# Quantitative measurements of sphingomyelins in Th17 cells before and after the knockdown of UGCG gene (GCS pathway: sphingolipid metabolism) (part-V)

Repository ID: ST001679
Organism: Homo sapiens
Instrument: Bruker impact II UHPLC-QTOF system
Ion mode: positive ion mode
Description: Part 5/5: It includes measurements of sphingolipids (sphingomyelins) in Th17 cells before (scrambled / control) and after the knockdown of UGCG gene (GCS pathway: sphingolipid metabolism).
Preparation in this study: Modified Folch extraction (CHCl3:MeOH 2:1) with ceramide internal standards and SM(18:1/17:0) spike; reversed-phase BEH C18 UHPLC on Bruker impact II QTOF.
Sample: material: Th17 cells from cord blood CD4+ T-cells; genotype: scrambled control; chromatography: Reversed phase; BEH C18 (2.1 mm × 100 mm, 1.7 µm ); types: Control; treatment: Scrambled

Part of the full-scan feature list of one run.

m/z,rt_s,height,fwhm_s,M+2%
1178.764,4,1.5e4,2,-
1185.773,4,1.5e4,2,-
975.505,4,1.5e4,2,-
1084.142,4,1.5e4,2,-
998.166,4,1.4e4,2,-
952.843,4,1.4e4,2,-
1071.324,4,1.3e4,2,-
1226.773,4,1.3e4,2,-
943.834,4,1.3e4,2,-
975.309,4,1.3e4,2,-
893.504,4,1.2e4,2,-
930.181,4,1.2e4,2,-
989.157,4,1.2e4,2,-
875.514,4,1.2e4,2,-
696.899,4,5.6e4,4,-
839.880,4,4.6e4,4,-
805.887,4,4.4e4,4,-
873.874,4,4.2e4,4,-
914.874,4,1.7e4,4,-
697.400,4,1.5e4,4,-
982.859,4,1.5e4,3,-
840.383,4,1.4e4,4,-
806.389,4,1.4e4,4,-
458.943,5,3.9e5,4,3
526.930,5,3.0e5,4,3
390.956,5,2.1e5,5,2
744.907,5,1.6e5,4,5
676.920,5,1.2e5,4,5
608.933,5,1.2e5,4,4
758.923,5,4.6e4,4,-
771.893,5,4.2e4,4,-
737.900,5,3.9e4,4,-
894.896,5,3.5e4,4,-
826.909,5,3.5e4,4,-
703.906,5,2.9e4,4,-
846.888,5,2.2e4,4,-
813.897,5,2.0e4,4,-
778.901,5,1.8e4,4,-
669.913,5,1.5e4,4,-
772.395,5,1.3e4,4,-
710.914,5,1.2e4,4,-
738.402,5,1.2e4,4,-
254.981,5,1.7e5,5,-
472.959,5,1.4e5,3,-
540.946,5,9.9e4,5,-
404.972,5,6.3e4,3,-
486.974,5,3.3e4,3,-
554.962,5,3.1e4,3,-
690.936,5,3.0e4,4,-
622.949,5,3.0e4,3,-
322.969,5,2.7e4,5,-
268.997,6,2.2e4,3,-
418.987,6,1.2e4,4,-
239.105,40,1.2e5,6,5
277.060,40,6.8e4,4,11
354.168,40,1.7e4,3,6
258.109,41,4.1e4,6,2
261.086,41,5.8e4,6,6
283.068,41,2.9e4,4,5
287.242,41,1.8e4,6,-
265.110,41,1.7e4,7,13
282.047,41,1.2e4,5,-
280.090,42,6.2e4,4,2
296.064,42,5.4e4,4,7
299.042,42,5.1e4,6,11
315.016,42,2.1e4,5,23
286.211,42,2.9e4,6,-
275.195,42,2.6e4,6,-
261.179,42,1.7e4,6,-
423.024,130,3.4e4,5,54
433.356,136,3.1e4,4,43
313.319,136,1.2e4,20,-
326.207,151,2.7e4,18,-
288.251,152,3.1e4,19,-
310.233,152,2.8e4,17,-
256.298,158,8.2e4,9,2
334.030,160,1.2e4,4,51
301.139,162,2.9e4,14,4
317.113,162,2.0e4,14,-
279.157,162,2.5e4,14,-
382.105,162,2.0e4,14,48
242.283,163,1.7e4,8,-
310.233,163,1.4e4,6,-
288.251,164,1.4e4,7,-
326.207,164,1.3e4,8,10
256.298,167,3.2e4,7,3
332.329,173,2.4e4,6,4
766.527,174,1.6e4,6,12
722.501,175,2.0e4,6,13
678.475,175,2.2e4,6,11
634.449,176,2.3e4,6,10
590.423,178,2.2e4,6,8
546.397,178,1.7e4,6,8
504.321,179,1.0e5,4,6
487.294,179,2.5e4,4,7
563.205,179,1.9e4,4,17
590.242,179,1.6e4,4,50
502.371,180,1.3e4,6,7
326.376,182,2.9e5,5,3
371.361,185,1.6e4,4,6
569.497,185,1.5e4,4,9
644.491,186,1.2e4,6,-
600.465,187,1.5e4,6,11
368.217,187,1.1e4,9,-
556.439,189,2.0e4,9,7
512.413,190,2.7e4,6,6
402.355,190,1.5e4,5,5
468.387,191,2.6e4,6,6
496.337,192,9.2e4,4,6
424.361,192,2.5e4,6,5
658.506,193,1.2e4,9,11
363.308,193,1.4e4,6,-
380.335,193,1.3e4,6,12
360.360,194,2.1e4,5,5
614.480,194,1.8e4,7,9
522.352,195,2.0e4,5,7
570.454,195,2.5e4,7,9
319.282,195,1.5e4,6,3
454.290,195,1.5e4,4,6
526.428,197,2.7e4,7,7
275.256,197,1.5e4,5,-
695.388,197,1.2e4,4,17
482.402,198,2.8e4,7,-
438.376,199,2.4e4,7,5
394.350,201,1.2e4,7,5
482.358,203,3.6e4,4,5
438.295,204,3.1e4,4,-
346.275,206,1.1e6,5,5
328.264,206,1.0e6,4,5
286.217,206,2.2e5,5,4
304.228,206,1.8e5,5,5
713.525,206,1.3e5,5,19
408.196,206,6.6e4,6,49
368.257,206,6.7e5,6,5
384.231,206,2.6e5,8,12
230.210,206,1.7e4,5,-
739.522,206,1.4e4,5,32
650.436,207,2.5e4,5,10
584.470,212,1.5e4,5,8
430.386,213,1.3e4,5,6
540.444,214,1.6e4,6,8
524.368,216,5.2e4,4,5
496.418,216,1.7e4,6,7
256.261,217,2.1e4,5,-
452.392,218,1.5e4,5,5
482.321,220,4.1e4,4,5
369.238,222,1.2e4,5,20
678.467,232,1.7e4,6,11
628.191,232,1.3e4,4,39
339.284,243,4.5e4,4,2
355.258,243,2.0e4,4,10
317.302,243,1.5e4,4,-
445.117,245,1.4e4,4,29
391.281,247,3.5e5,4,-
429.237,247,3.4e5,5,9
494.229,247,1.1e5,5,47
279.157,247,6.5e4,4,2
375.344,247,1.4e4,6,4
413.263,248,1.5e5,5,4
803.538,248,1.1e5,4,15
261.146,248,2.0e4,4,3
758.531,248,1.4e4,6,17
371.313,251,3.0e4,4,4
393.292,251,2.3e4,7,4
409.268,251,2.4e4,4,11
955.561,253,2.7e4,4,27
328.264,255,1.3e5,6,5
426.277,255,3.3e4,6,13
410.303,255,2.9e4,6,7
622.440,257,5.0e4,5,8
702.209,258,1.5e4,4,50
648.455,258,2.5e4,5,9
368.422,260,4.5e4,5,4
822.476,262,1.8e4,4,22
457.268,273,1.5e4,14,10
608.461,274,1.7e4,4,7
596.219,274,1.4e4,4,39
338.339,276,8.3e4,4,4
400.260,276,2.9e4,4,42
360.321,276,2.5e4,4,4
376.295,277,2.7e4,4,10
508.372,281,3.6e4,4,11
492.398,281,1.9e4,5,7
509.320,281,2.0e4,4,9
470.416,281,1.7e4,5,8
776.227,284,1.1e4,4,60
650.470,285,6.9e4,5,10
676.486,287,4.1e4,10,-
702.502,294,2.6e4,11,13
728.517,300,1.2e4,13,-
670.237,304,1.5e4,4,46
485.299,304,1.9e4,4,10
495.340,309,2.0e4,4,12
537.351,311,2.9e4,4,12
516.422,311,1.6e4,4,6
754.533,315,1.3e4,6,-
489.311,316,1.4e4,9,47
780.548,316,1.3e4,13,-
678.502,317,1.1e6,4,9
716.458,317,7.6e4,5,16
700.484,317,7.6e4,4,10
569.359,317,1.8e4,5,16
531.403,317,1.5e4,4,8
836.458,317,1.3e4,5,14
1215.730,317,1.3e4,4,44
553.386,317,1.2e4,4,9
740.424,317,1.8e4,4,53
704.517,318,7.8e5,9,10
726.499,318,6.0e4,9,-
766.439,318,2.5e4,9,53
675.539,318,1.5e5,5,9
742.473,318,6.4e4,9,17
697.521,318,1.3e4,5,11
792.454,323,1.4e4,10,57
730.533,324,4.2e5,10,11
768.488,324,3.5e4,11,17
752.515,324,2.8e4,9,-
756.548,324,1.1e5,10,13
971.722,324,2.2e4,4,28
955.748,324,1.6e4,4,21
625.514,325,2.2e4,5,10
662.470,326,1.6e4,8,11
688.486,327,3.3e4,8,12
549.483,328,2.1e4,11,8
701.554,329,3.5e4,5,-
773.490,329,1.9e4,5,25
783.567,329,2.1e4,11,-
677.554,331,1.3e4,5,13
714.501,332,2.6e4,7,14
692.517,333,4.0e4,4,11
718.533,333,3.1e4,9,12
575.499,333,2.8e4,10,10
601.514,333,1.7e4,9,-
806.564,334,2.0e4,4,-
689.554,335,2.3e4,5,-
664.523,336,3.8e4,4,10
690.539,338,2.7e4,9,-
627.530,338,1.4e4,6,-
744.548,338,1.3e4,9,17
703.570,339,1.2e4,5,-
565.382,340,1.8e4,4,17
764.517,341,1.6e4,4,-
368.256,344,5.1e4,23,6
384.230,344,3.5e4,28,13
782.564,345,3.1e5,4,-
808.579,345,1.1e5,5,14
722.506,345,4.9e4,4,13
820.519,345,2.8e4,3,-
788.622,345,1.5e4,3,14
844.485,345,1.4e4,4,53
804.545,345,2.8e4,4,-
734.492,345,1.9e4,7,14
716.554,345,1.3e4,14,-
369.348,346,2.8e5,6,4
864.488,346,2.6e4,4,13
880.461,346,1.4e4,4,21
812.477,346,1.2e4,5,26
728.515,347,4.9e5,5,10
744.489,347,2.4e5,5,16
768.454,347,7.2e4,5,53
601.514,347,2.1e4,6,-
742.025,347,1.4e4,5,-
729.018,347,1.2e4,4,-
706.533,347,4.6e6,5,15
706.736,347,6.1e4,4,3
706.878,347,1.8e4,3,8
732.549,348,4.6e6,10,14
754.530,348,3.8e5,10,11
732.755,348,5.0e4,4,3
862.618,348,9.5e4,4,15
794.470,348,9.3e4,11,53
844.608,348,2.9e4,4,16
792.549,349,2.3e4,6,-
343.283,351,3.4e4,5,-
793.545,351,1.7e4,7,11
703.570,351,3.8e6,5,10
725.552,351,3.1e5,5,11
741.524,351,2.1e5,5,-
766.533,351,1.5e5,5,-
765.492,351,2.9e4,5,-
703.771,351,2.6e4,4,-
767.492,351,1.6e4,5,11
758.564,352,1.6e6,10,12
784.580,352,4.2e5,10,13
740.518,352,1.6e5,5,-
780.546,352,1.0e5,11,-
729.585,352,1.2e4,6,-
627.530,353,1.3e5,4,-
748.523,353,6.4e4,4,-
887.557,353,1.7e4,4,-
909.539,353,1.2e4,4,-
796.517,353,6.4e4,13,19
820.485,353,3.3e4,11,55
770.504,354,2.0e5,12,17
890.504,354,1.6e4,5,15
664.486,355,4.9e4,4,10
716.517,356,3.3e5,8,11
690.502,356,3.3e5,5,9
577.514,356,1.7e5,10,9
603.530,356,1.0e5,10,9
712.484,356,2.7e4,5,11
766.567,356,2.7e4,4,-
738.500,356,2.7e4,3,-
551.499,356,2.2e4,4,-
859.524,356,1.5e4,5,-
810.595,357,1.3e5,5,15
822.531,357,4.9e4,8,20
806.561,357,4.5e4,9,-
848.546,357,1.7e4,7,23
832.576,357,1.6e4,5,-
722.550,357,4.3e4,5,11
738.520,357,3.1e4,2,-
682.557,357,2.9e4,4,11
700.567,357,2.9e4,4,11
846.501,357,2.0e4,9,65
742.533,360,1.7e5,9,-
764.515,360,1.4e4,10,-
368.256,360,4.1e4,12,7
794.600,360,2.8e4,5,16
690.537,361,4.7e4,4,-
384.230,361,2.9e4,11,14
834.594,361,1.4e4,5,-
790.566,361,1.2e4,4,-
768.584,362,9.3e4,4,-
772.580,362,3.2e4,8,16
806.544,362,1.6e4,3,-
746.564,362,1.4e5,5,12
758.505,362,1.9e4,4,-
784.520,362,1.8e4,5,37
720.549,363,1.4e5,5,-
551.499,363,2.6e4,4,9
836.610,363,2.0e4,6,15
772.517,363,1.6e4,5,-
767.508,363,1.2e4,4,-
705.586,363,4.5e5,5,10
750.538,363,1.4e5,5,13
743.538,363,1.1e5,9,12
727.567,363,8.0e4,4,-
724.523,364,5.6e5,4,11
768.549,364,1.2e5,5,-
746.505,364,4.8e4,4,13
610.180,364,1.5e4,4,42
786.444,364,1.2e4,4,52
730.510,365,8.5e4,4,15
629.546,365,7.1e4,5,10
716.551,365,3.1e4,6,-
754.476,365,1.8e4,4,56
692.554,366,8.4e5,4,10
714.536,366,8.8e4,4,-
756.530,366,6.0e4,4,19
780.493,366,2.6e4,5,52
718.575,366,6.4e5,9,10
739.568,366,1.4e5,4,20
755.541,366,8.5e4,4,-
779.507,366,2.0e4,4,-
717.586,367,1.2e6,5,-
350.291,367,1.2e4,5,-
792.548,368,7.3e4,4,-
663.449,368,1.6e6,4,11
766.397,368,3.0e5,5,53
721.502,368,1.6e5,4,15
736.538,368,8.8e4,4,14
820.595,368,3.7e4,5,18
708.506,368,2.5e4,4,12
607.387,368,1.7e4,4,9
1030.694,368,1.7e4,5,29
742.397,368,1.7e4,5,54
680.476,368,1.3e4,4,14
701.405,369,3.4e5,5,16
685.431,369,1.1e5,5,12
836.611,369,2.0e4,5,-
674.507,370,1.5e5,5,9
744.585,370,9.4e4,6,-
572.484,370,1.5e4,4,9
696.490,370,1.4e4,4,-
648.492,370,1.3e4,4,11
704.518,370,1.3e4,5,-
810.595,371,1.5e5,5,-
668.614,371,1.4e4,4,10
553.365,372,1.8e4,3,17
577.330,372,1.3e4,3,51
537.391,372,1.2e4,3,-
832.577,372,1.2e4,4,-
515.409,372,2.0e4,4,11
808.577,373,1.0e5,9,-
700.523,373,8.5e4,5,12
824.549,373,6.6e4,5,22
848.516,373,3.6e4,5,-
918.534,373,1.9e4,3,15
798.535,374,2.3e5,7,18
822.501,374,1.2e5,7,52
629.546,374,6.1e4,4,-
770.600,374,4.6e4,4,13
850.548,374,3.6e4,7,16
866.522,374,1.1e4,7,-
786.595,374,1.4e6,7,13
782.562,374,4.2e5,6,12
783.064,374,1.5e4,5,-
760.580,375,4.6e6,7,19
760.790,375,5.9e4,4,-
